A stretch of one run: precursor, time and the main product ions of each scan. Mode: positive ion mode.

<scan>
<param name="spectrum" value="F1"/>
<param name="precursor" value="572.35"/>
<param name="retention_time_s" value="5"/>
<m_z>561.93 557.71 556.10 555.17 554.13 553.02 548.65 543.13 537.24 535.25 531.40 529.59 528.29 527.17 525.97 525.11 512.12 488.85 488.03 483.28 459.43 457.20 453.47 444.20 443.35 442.24 413.41 411.08 410.02 409.51 408.97 391.93 382.35 381.09 372.14 231.06</m_z>
<relInt>4 1 4 11 19 14 1 1 3 2 1 2 1 3 3 12 4 1 2 1 1 2 2 2 1 2 1 13 100 5 2 2 2 5 2 1</relInt>
</scan>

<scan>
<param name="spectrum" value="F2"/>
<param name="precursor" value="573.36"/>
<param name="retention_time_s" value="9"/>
<m_z>564.17 563.33 557.24 556.14 555.20 554.26 552.02 543.12 531.10 530.18 528.86 528.15 527.19 526.01 525.11 516.25 515.22 501.34 500.26 499.29 489.06 458.39 450.63 444.98 444.07 441.36 426.23 412.01 411.18 410.06 392.14 385.12 381.11 357.31 349.99 244.08</m_z>
<relInt>2 4 3 13 22 18 2 1 2 2 2 3 3 3 11 1 2 1 1 3 1 2 2 2 2 4 1 7 15 100 4 2 4 1 3 2</relInt>
</scan>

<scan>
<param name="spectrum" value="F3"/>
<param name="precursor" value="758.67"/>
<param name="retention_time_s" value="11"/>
<m_z>749.02 748.15 741.40 740.36 739.30 736.09 735.26 734.49 729.08 728.14 722.30 715.28 714.30 713.28 712.21 711.06 710.14 699.54 698.85 698.27 697.08 678.00 677.25 668.73 668.19 643.34 617.06 596.72 596.12 588.07 587.21 515.72 515.21 506.98 506.21 425.17</m_z>
<relInt>13 7 25 55 28 6 6 6 11 11 9 6 11 11 19 9 7 8 9 35 7 39 100 8 32 5 15 19 25 7 23 5 12 6 15 8</relInt>
</scan>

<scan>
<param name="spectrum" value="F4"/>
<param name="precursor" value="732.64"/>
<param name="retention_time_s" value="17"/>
<m_z>717.93 715.28 714.21 713.19 709.10 703.29 701.96 689.09 688.32 687.06 685.96 684.98 673.21 672.14 671.12 670.16 650.56 641.13 619.29 603.59 602.18 591.46 590.43 589.38 576.49 571.04 569.95 569.16 563.43 510.11 509.07 496.26 478.17 476.23 408.12 407.01</m_z>
<relInt>4 11 27 26 7 6 10 4 6 4 5 4 10 19 39 5 5 9 4 5 4 22 100 8 6 5 8 11 32 6 8 10 4 10 3 4</relInt>
</scan>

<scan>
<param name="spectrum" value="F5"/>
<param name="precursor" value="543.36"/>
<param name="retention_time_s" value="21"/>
<m_z>534.52 533.84 533.26 532.60 528.07 527.15 526.12 525.06 524.01 519.91 516.06 514.21 513.67 513.00 512.02 507.03 500.20 499.15 498.11 497.10 488.12 484.10 483.05 482.07 471.17 470.29 445.12 406.97 382.17 381.07 380.08 365.13 363.08 362.12 347.14 320.07</m_z>
<relInt>9 8 11 5 4 5 20 34 23 3 4 4 3 5 6 4 4 5 6 4 4 4 11 3 3 3 3 5 5 31 100 4 5 5 6 8</relInt>
</scan>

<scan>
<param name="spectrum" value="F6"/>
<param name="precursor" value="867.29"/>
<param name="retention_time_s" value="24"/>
<m_z>856.68 853.51 851.55 850.39 849.28 848.27 847.40 845.28 844.53 843.28 840.23 838.21 837.17 836.19 835.37 831.15 829.41 823.24 822.29 821.15 820.26 812.45 808.27 807.15 806.17 805.53 799.59 786.29 785.44 712.40 706.27 705.18 687.15 671.25 543.17 525.13</m_z>
<relInt>6 8 11 30 75 62 30 6 14 8 6 9 5 12 13 5 7 13 25 15 9 7 18 100 13 5 6 9 11 6 7 59 16 8 16 9</relInt>
</scan>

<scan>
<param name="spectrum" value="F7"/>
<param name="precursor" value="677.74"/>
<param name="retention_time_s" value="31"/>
<m_z>660.36 659.34 658.47 646.43 641.37 617.06 596.98 596.20 587.19 535.33 515.17 413.26 396.25 395.25 379.29 378.23 377.24 360.28 359.28 335.30 331.29 263.25</m_z>
<relInt>23 84 2 1 2 1 2 3 2 1 1 1 8 38 2 25 100 3 11 3 3 2</relInt>
</scan>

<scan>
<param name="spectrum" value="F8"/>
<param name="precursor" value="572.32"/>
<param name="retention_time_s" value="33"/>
<m_z>563.98 563.30 562.66 561.83 560.23 558.01 556.25 555.18 554.15 553.05 551.31 549.02 545.42 542.97 542.29 537.04 535.74 534.65 529.23 528.17 527.15 525.94 525.10 519.04 514.19 513.00 512.03 511.05 509.04 500.27 451.98 411.17 410.06 409.14 392.04 349.83</m_z>
<relInt>13 11 34 18 9 8 14 43 68 43 14 19 8 19 10 9 8 9 14 13 17 12 22 11 9 11 18 53 8 14 8 17 100 11 8 15</relInt>
</scan>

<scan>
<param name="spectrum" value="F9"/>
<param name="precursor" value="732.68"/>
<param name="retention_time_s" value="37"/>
<m_z>722.81 717.44 716.52 715.89 715.29 714.26 713.54 712.95 709.65 708.72 702.18 701.20 688.13 687.26 686.65 685.97 685.01 672.98 672.09 671.09 651.33 650.16 642.03 641.10 619.30 591.46 590.44 589.54 576.42 571.09 569.17 563.41 509.05 496.27 478.36 476.35</m_z>
<relInt>6 6 7 5 12 20 10 18 11 7 13 12 9 7 5 6 6 9 20 37 9 6 5 11 9 33 100 13 10 6 13 39 8 6 5 7</relInt>
</scan>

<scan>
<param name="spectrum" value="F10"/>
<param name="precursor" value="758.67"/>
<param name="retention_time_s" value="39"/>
<m_z>749.40 743.28 742.30 741.26 740.27 739.28 736.45 735.25 734.21 729.03 728.19 718.28 714.20 713.10 712.34 711.83 710.98 698.72 698.14 678.16 677.24 668.87 668.14 659.14 617.33 616.28 603.57 596.92 596.17 593.23 589.46 587.22 522.35 515.12 506.15 476.35</m_z>
<relInt>9 10 11 31 38 34 11 21 17 9 11 9 24 16 13 17 21 26 31 42 100 31 43 9 42 58 18 22 43 9 35 22 22 19 21 13</relInt>
</scan>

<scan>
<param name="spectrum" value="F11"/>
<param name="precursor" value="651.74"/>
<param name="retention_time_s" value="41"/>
<m_z>641.73 641.11 634.34 633.32 632.29 629.74 628.86 622.08 620.92 620.06 616.22 615.19 591.06 569.37 396.26 395.24 379.35 378.24 377.26 376.75 370.24 369.22 368.22 360.38 359.27 352.26 351.25 350.32 349.30 335.32 334.35 333.21 331.22 309.30 305.30 263.30</m_z>
<relInt>1 1 29 100 16 1 1 2 1 1 1 2 1 1 6 25 1 18 69 2 4 19 1 2 6 10 53 3 2 1 2 6 1 1 1 2</relInt>
</scan>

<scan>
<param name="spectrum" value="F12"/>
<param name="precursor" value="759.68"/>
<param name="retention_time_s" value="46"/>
<m_z>749.31 747.59 744.04 743.39 742.28 741.27 740.49 736.42 730.07 729.30 728.60 724.01 714.15 712.93 699.54 698.83 698.19 689.54 688.00 679.27 678.76 677.91 677.20 668.95 668.16 618.01 617.20 603.61 597.30 596.39 590.45 589.43 587.23 522.44 506.12 476.20</m_z>
<relInt>20 12 13 16 34 35 40 16 11 19 39 11 24 33 13 30 19 15 12 12 24 100 59 36 21 20 19 21 13 35 15 37 17 17 17 21</relInt>
</scan>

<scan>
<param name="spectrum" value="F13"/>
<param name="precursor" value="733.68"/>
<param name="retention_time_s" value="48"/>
<m_z>721.86 718.03 717.11 716.21 715.40 714.59 714.00 713.24 711.51 710.37 709.40 703.87 703.12 702.50 689.39 688.71 688.20 686.97 673.19 672.09 671.10 653.05 652.12 642.25 619.42 592.42 591.41 590.38 570.03 564.41 563.37 510.12 496.26 478.22 477.35 476.40</m_z>
<relInt>9 16 16 29 38 36 18 21 15 16 10 20 15 12 12 9 10 17 32 30 15 17 29 14 19 16 69 11 11 51 100 9 13 12 8 13</relInt>
</scan>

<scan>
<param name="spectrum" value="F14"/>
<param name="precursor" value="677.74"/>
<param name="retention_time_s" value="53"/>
<m_z>660.37 659.34 641.42 596.21 587.20 527.41 413.37 396.26 395.23 379.22 378.27 377.27 360.29 359.26 335.30 331.31 263.14</m_z>
<relInt>21 80 2 2 1 1 1 8 38 1 21 100 3 10 3 3 2</relInt>
</scan>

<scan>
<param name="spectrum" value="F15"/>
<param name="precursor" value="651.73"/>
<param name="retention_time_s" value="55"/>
<m_z>641.43 634.28 633.30 632.24 622.81 621.90 620.99 620.22 615.49 607.10 604.89 590.91 570.24 396.25 395.23 379.20 378.23 377.24 370.24 369.22 368.23 360.25 359.25 352.24 351.24 350.28 349.32 335.24 334.18 333.24 331.36 309.27 305.38 263.21</m_z>
<relInt>2 31 100 14 1 2 2 2 2 1 2 1 1 7 25 1 17 69 3 16 1 2 6 11 50 3 2 2 2 6 1 1 1 1</relInt>
</scan>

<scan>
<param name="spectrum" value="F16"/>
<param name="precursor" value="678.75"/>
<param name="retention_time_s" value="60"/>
<m_z>661.34 660.38 659.34 641.32 596.22 587.21 397.27 396.26 395.26 379.26 378.25 377.26 360.28 359.27 335.31 331.29 263.22</m_z>
<relInt>6 29 100 1 2 1 2 8 31 4 23 86 2 7 2 2 1</relInt>
</scan>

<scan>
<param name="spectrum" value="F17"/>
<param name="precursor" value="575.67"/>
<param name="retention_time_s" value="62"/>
<m_z>566.75 566.02 565.37 558.10 557.18 556.33 555.77 552.39 544.95 532.06 531.16 530.18 520.76 519.47 502.49 501.38 493.51 483.40 339.39 323.19 322.28 321.17 303.22 293.17 266.15 265.15 251.17 247.15 238.20 237.10 233.21 220.19 219.11 191.10 187.12 177.01</m_z>
<relInt>4 6 4 11 16 5 3 3 8 3 4 4 3 8 12 40 3 4 3 3 3 42 7 16 14 100 6 23 7 79 4 3 21 4 4 6</relInt>
</scan>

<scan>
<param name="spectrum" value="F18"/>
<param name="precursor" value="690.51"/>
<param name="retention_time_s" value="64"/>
<m_z>674.26 673.27 672.20 671.16 668.42 667.59 666.74 661.16 660.45 659.21 645.03 644.03 642.86 631.17 630.17 629.16 610.08 608.03 599.18 569.14 549.40 548.45 547.39 529.15 528.13 527.16 511.14 510.13 509.12 466.99 395.25 377.24 366.10 365.09 348.08 347.09</m_z>
<relInt>1 8 6 14 1 1 1 1 2 3 2 1 1 3 11 41 2 1 2 2 100 8 1 2 8 43 2 7 38 1 2 7 2 11 1 9</relInt>
</scan>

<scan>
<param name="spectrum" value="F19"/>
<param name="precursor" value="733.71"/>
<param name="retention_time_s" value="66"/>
<m_z>723.29 721.19 717.48 716.28 715.26 714.61 714.09 713.09 710.44 705.80 704.82 702.92 702.04 690.28 689.32 688.31 686.92 684.16 673.18 672.16 661.25 651.82 643.43 621.45 619.36 592.36 591.40 590.38 577.43 571.03 570.05 564.47 563.44 496.38 478.24 476.38</m_z>
<relInt>13 10 10 43 41 19 32 7 9 10 8 23 20 7 12 18 11 7 32 31 9 15 8 8 16 16 67 12 10 11 13 46 100 21 19 14</relInt>
</scan>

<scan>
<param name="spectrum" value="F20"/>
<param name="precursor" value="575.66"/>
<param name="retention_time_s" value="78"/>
<m_z>566.41 565.72 560.45 559.36 558.20 557.29 556.78 556.13 546.11 545.16 532.14 531.06 530.09 528.95 519.35 502.48 501.37 493.85 483.50 339.28 322.35 321.23 303.29 293.17 275.15 266.20 265.17 251.10 247.12 238.10 237.12 233.17 223.04 219.07 191.03 176.96</m_z>
<relInt>7 5 3 4 9 7 8 5 4 4 3 4 5 3 10 9 38 3 3 3 3 41 6 17 3 10 100 8 23 7 86 4 3 17 4 5</relInt>
</scan>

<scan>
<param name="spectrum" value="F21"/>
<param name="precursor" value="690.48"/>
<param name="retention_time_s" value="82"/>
<m_z>673.32 672.29 671.19 667.06 660.97 660.10 659.12 644.88 631.16 630.18 629.17 599.17 575.24 569.11 549.41 548.43 547.37 529.14 528.14 527.13 511.15 510.17 509.16 467.15 395.37 377.27 366.07 365.10 348.10 347.09</m_z>
<relInt>6 5 13 1 1 2 3 1 3 10 38 1 1 2 100 6 1 2 9 42 2 7 37 1 2 6 2 12 1 8</relInt>
</scan>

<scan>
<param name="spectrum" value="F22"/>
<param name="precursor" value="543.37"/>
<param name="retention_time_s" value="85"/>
<m_z>535.05 534.15 533.36 530.24 528.26 527.42 526.17 525.13 524.12 523.06 522.25 521.02 519.88 516.20 513.96 512.87 511.92 500.23 499.09 497.93 497.03 496.07 494.14 485.13 484.04 483.13 482.07 470.22 429.28 382.02 381.04 380.06 363.06 362.10 347.11 320.06</m_z>
<relInt>12 14 17 6 7 7 21 48 31 5 5 8 6 4 10 6 7 9 10 7 6 5 4 6 6 20 5 7 5 9 52 100 13 7 9 5</relInt>
</scan>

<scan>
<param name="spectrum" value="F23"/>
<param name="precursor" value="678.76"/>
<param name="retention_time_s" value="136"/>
<m_z>661.35 660.30 659.32 641.48 596.20 397.20 396.26 395.23 379.26 378.26 377.26 360.30 359.27 335.30 331.27 263.12</m_z>
<relInt>6 35 100 2 1 2 9 33 5 25 87 2 8 2 2 1</relInt>
</scan>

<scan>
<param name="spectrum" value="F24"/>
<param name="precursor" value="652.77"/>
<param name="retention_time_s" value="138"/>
<m_z>635.35 634.35 633.33 632.66 615.40 396.21 395.24 379.30 378.25 377.25 370.24 369.23 360.33 359.28 353.23 352.23 351.24 334.33 333.24 309.26</m_z>
<relInt>6 30 100 1 1 4 16 2 14 44 4 13 1 3 1 9 35 1 3 1</relInt>
</scan>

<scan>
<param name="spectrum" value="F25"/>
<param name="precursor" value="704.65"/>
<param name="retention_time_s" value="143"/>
<m_z>694.32 688.53 688.02 687.14 686.09 685.03 681.94 680.81 676.60 675.64 674.89 674.16 673.52 672.86 669.12 667.09 661.30 660.30 659.02 658.04 657.03 646.84 645.05 643.16 621.88 592.34 591.31 573.33 564.55 563.41 562.41 549.40 543.15 525.16 509.15 381.01</m_z>
<relInt>1 1 1 11 11 7 2 2 1 1 3 2 2 1 2 2 2 5 3 2 2 1 6 3 1 3 6 1 7 100 4 2 8 3 2 1</relInt>
</scan>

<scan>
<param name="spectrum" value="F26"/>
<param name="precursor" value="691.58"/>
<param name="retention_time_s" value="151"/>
<m_z>680.98 674.45 673.36 672.16 667.88 662.42 660.96 660.09 655.21 653.98 648.17 647.01 645.10 631.24 630.17 629.20 610.92 610.01 608.98 550.38 549.41 529.16 528.16 527.14 511.25 510.14 509.18 396.32 395.25 378.38 377.26 366.11 365.18 359.27 348.09 347.08</m_z>
<relInt>2 6 14 8 1 1 2 2 1 1 1 1 2 6 15 2 2 1 1 47 100 3 12 5 3 11 4 1 5 3 14 2 3 2 2 2</relInt>
</scan>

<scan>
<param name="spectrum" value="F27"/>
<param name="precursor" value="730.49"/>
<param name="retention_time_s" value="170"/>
<m_z>720.45 714.18 713.13 712.16 711.14 707.08 702.35 701.51 700.27 699.32 694.07 693.10 687.38 686.30 685.10 684.17 683.18 672.32 671.29 670.37 669.08 649.10 639.06 632.40 627.18 609.06 589.98 589.37 588.22 584.15 569.21 567.15 551.35 509.16 474.18 407.20</m_z>
<relInt>7 5 25 36 56 5 4 6 5 15 7 4 13 59 19 6 10 3 25 3 14 3 4 4 3 6 5 100 5 3 23 4 4 15 3 8</relInt>
</scan>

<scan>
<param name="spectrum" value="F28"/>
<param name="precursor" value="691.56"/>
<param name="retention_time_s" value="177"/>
<m_z>674.38 673.36 672.23 660.31 646.03 631.21 630.14 629.21 550.41 549.42 529.18 528.14 527.21 511.13 510.16 509.15 409.29 395.26 378.27 377.27 366.10 365.07 359.30 348.18 347.06</m_z>
<relInt>4 12 7 1 1 5 14 2 38 100 3 11 5 3 11 5 1 6 3 15 2 2 2 2 1</relInt>
</scan>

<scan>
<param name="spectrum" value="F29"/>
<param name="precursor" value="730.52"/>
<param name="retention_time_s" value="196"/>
<m_z>720.83 720.24 718.20 717.26 715.49 714.37 713.33 712.20 711.20 707.38 706.87 701.48 699.80 699.16 694.94 694.08 687.37 686.23 685.21 683.88 683.15 673.44 672.36 671.23 670.15 669.25 658.31 649.34 648.21 606.28 589.49 588.44 587.90 569.27 567.14 473.24</m_z>
<relInt>6 16 9 11 5 10 14 56 61 10 6 9 7 20 5 9 14 100 25 5 10 6 5 20 5 16 5 7 15 6 24 10 6 11 11 7</relInt>
</scan>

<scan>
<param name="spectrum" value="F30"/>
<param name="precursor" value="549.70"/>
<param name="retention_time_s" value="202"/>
<m_z>541.75 540.63 539.79 539.19 536.47 532.96 532.12 531.20 530.18 528.49 520.85 520.23 519.70 518.90 505.18 504.10 503.09 493.09 490.14 489.06 476.39 475.31 468.30 387.14 313.26 298.28 297.33 294.37 293.14 240.10 239.01 238.14 237.13 221.18 219.09 163.09</m_z>
<relInt>3 12 8 5 3 4 11 16 11 3 3 6 3 5 3 5 3 4 3 3 5 18 4 3 3 3 3 3 18 4 38 14 100 4 18 4</relInt>
</scan>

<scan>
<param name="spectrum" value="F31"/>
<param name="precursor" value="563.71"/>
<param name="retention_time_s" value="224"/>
<m_z>554.16 553.28 547.26 546.09 545.19 544.27 535.20 534.23 533.31 532.80 527.14 520.19 519.53 518.98 518.00 505.22 504.25 503.10 490.25 489.38 472.97 471.51 450.29 313.29 307.23 281.39 252.26 251.11 240.21 239.01 238.36 237.25 234.19 233.22 221.15 177.03</m_z>
<relInt>10 12 13 60 62 41 8 15 8 7 9 10 6 9 18 8 10 12 10 24 10 6 13 11 16 20 12 78 13 100 6 9 6 75 11 7</relInt>
</scan>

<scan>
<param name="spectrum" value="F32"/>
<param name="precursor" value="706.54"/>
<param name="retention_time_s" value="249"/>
<m_z>690.68 689.43 688.76 688.25 687.28 663.45 662.34 661.45 645.23 594.45 593.45 592.46 575.18 565.49 564.42 543.13 375.32</m_z>
<relInt>4 26 6 29 12 2 18 2 5 2 49 8 3 22 100 10 5</relInt>
</scan>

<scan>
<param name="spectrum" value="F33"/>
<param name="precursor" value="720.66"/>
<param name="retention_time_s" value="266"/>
<m_z>704.30 703.23 702.20 701.12 691.27 690.19 689.20 685.30 684.23 677.34 676.32 675.12 674.08 673.03 659.43 658.49 635.84 608.31 607.29 606.30 605.30 597.40 590.31 589.28 579.58 578.42 577.39 576.45 565.54 564.42 563.41 561.26 559.13 550.49 525.25 439.36</m_z>
<relInt>11 60 82 40 7 9 6 6 6 20 47 17 6 9 5 8 5 15 59 5 8 22 5 8 23 100 13 8 4 36 5 5 5 12 8 14</relInt>
</scan>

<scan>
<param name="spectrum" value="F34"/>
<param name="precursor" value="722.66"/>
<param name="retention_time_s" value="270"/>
<m_z>713.29 712.46 706.47 705.43 704.33 703.30 700.27 694.35 693.08 692.37 691.75 691.14 686.63 685.26 678.37 677.21 662.36 660.36 641.13 640.22 610.37 609.33 608.21 607.38 606.37 597.52 591.24 590.35 563.29 560.97 560.23 559.20 525.20 465.44 457.32 439.26</m_z>
<relInt>5 10 6 21 88 100 7 4 8 10 11 15 4 6 31 39 4 7 7 7 6 57 45 7 4 21 6 5 4 4 4 12 16 9 4 31</relInt>
</scan>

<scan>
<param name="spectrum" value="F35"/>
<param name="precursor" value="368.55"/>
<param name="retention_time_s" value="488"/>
<m_z>352.10 351.08 350.01 349.14 341.10 338.96 338.02 334.08 332.08 327.05 326.04 325.12 324.13 322.09 309.14 308.03 307.23 300.88 299.95 289.97 283.90 281.14 279.13 278.01 256.99 256.05 249.07 247.91 238.98 207.02 205.09</m_z>
<relInt>14 63 100 7 3 2 6 3 3 2 2 7 11 3 2 21 2 4 2 13 2 1 5 20 3 2 11 5 26 45 3</relInt>
</scan>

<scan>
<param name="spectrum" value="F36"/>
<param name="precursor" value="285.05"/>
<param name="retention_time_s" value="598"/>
<m_z>284.94 280.53 279.68 277.69 276.79 275.90 274.93 273.95 272.20 270.83 269.81 269.06 268.03 266.98 265.97 263.86 259.07 258.01 257.00 256.07 242.99 241.96 240.93 240.05 239.02 238.07 226.94 224.99 220.01 213.06 211.94 195.03 187.04 168.92 155.05 115.92</m_z>
<relInt>15 7 11 8 25 47 32 10 13 15 11 16 83 100 93 7 9 13 35 32 13 11 18 21 22 13 9 9 12 24 7 8 20 77 7 18</relInt>
</scan>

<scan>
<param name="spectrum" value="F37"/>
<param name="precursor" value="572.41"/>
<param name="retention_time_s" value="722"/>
<m_z>556.11 555.04 553.98 553.02 542.91 541.99 529.15 527.99 526.96 525.89 524.98 512.34 511.11 505.14 503.98 502.87 499.21 498.17 496.34 488.02 483.08 481.16 452.96 451.00 444.23 443.11 442.07 439.19 436.17 425.06 411.07 410.03 408.95 392.01 381.13 380.22</m_z>
<relInt>5 21 20 17 3 4 3 5 3 4 16 3 3 3 3 3 2 3 3 4 2 2 2 2 3 2 3 2 2 4 16 100 6 7 2 3</relInt>
</scan>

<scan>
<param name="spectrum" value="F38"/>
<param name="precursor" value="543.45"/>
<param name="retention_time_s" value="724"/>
<m_z>527.02 526.07 525.08 524.10 500.04 499.05 498.17 496.75 495.90 484.06 483.03 482.15 481.13 476.00 475.05 474.11 471.04 470.03 459.91 458.96 458.01 453.04 429.04 423.17 422.47 406.12 397.21 382.00 381.02 380.07 365.17 363.09 362.06 347.15 320.87 319.94</m_z>
<relInt>6 31 45 41 17 14 12 6 5 11 44 6 18 4 8 4 4 7 9 15 5 5 3 6 4 5 4 11 85 100 4 27 5 17 5 5</relInt>
</scan>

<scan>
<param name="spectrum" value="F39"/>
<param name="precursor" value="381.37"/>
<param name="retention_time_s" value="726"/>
<m_z>365.17 364.10 363.02 362.04 354.13 353.29 352.32 351.11 345.22 338.06 337.10 336.09 335.09 334.07 333.06 322.05 321.01 320.07 318.18 309.14 308.28 306.17 297.00 296.04 291.09 290.10 283.11 267.12 266.17 265.05 253.04 252.06 251.00 240.06 219.01 200.91</m_z>
<relInt>18 67 100 70 6 8 18 7 5 27 22 22 8 12 15 5 29 32 10 5 6 7 11 14 7 5 7 8 8 9 9 12 11 7 81 7</relInt>
</scan>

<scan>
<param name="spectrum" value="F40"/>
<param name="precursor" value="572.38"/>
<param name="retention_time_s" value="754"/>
<m_z>563.38 562.83 561.90 556.16 555.14 554.21 553.10 543.07 542.22 535.92 529.28 528.12 526.96 526.02 524.98 513.21 512.05 511.14 510.03 503.01 499.21 498.24 481.19 475.14 458.31 456.28 441.82 424.20 411.06 410.02 409.01 407.94 392.03 381.10 362.11 349.91</m_z>
<relInt>3 4 2 4 17 45 23 5 4 3 7 5 6 6 10 4 7 17 3 3 4 3 2 2 2 3 3 4 14 100 4 2 6 3 2 5</relInt>
</scan>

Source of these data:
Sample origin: Serratia liquefaciens
Acquired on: LTQ FT
Study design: A survey of about 40 microbial strains from around the world, each sampled directly from the culture by real-time flow-probe mass spectrometry. The runs differ mainly by species and strain, with no treatment design.
Preparation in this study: Microbial colonies sampled directly with a Prosolia flow-probe liquid microjunction surface sampling; MS1 acquisition on LTQ FT.
Material: microbial culture
Method: flow-probe liquid microjunction sampling, LTQ FT, MS1
Study: 40 Microbial Strains Worldwide Real-Time Metabolomics Using Flow-Probe Raw Thermo Files
MassIVE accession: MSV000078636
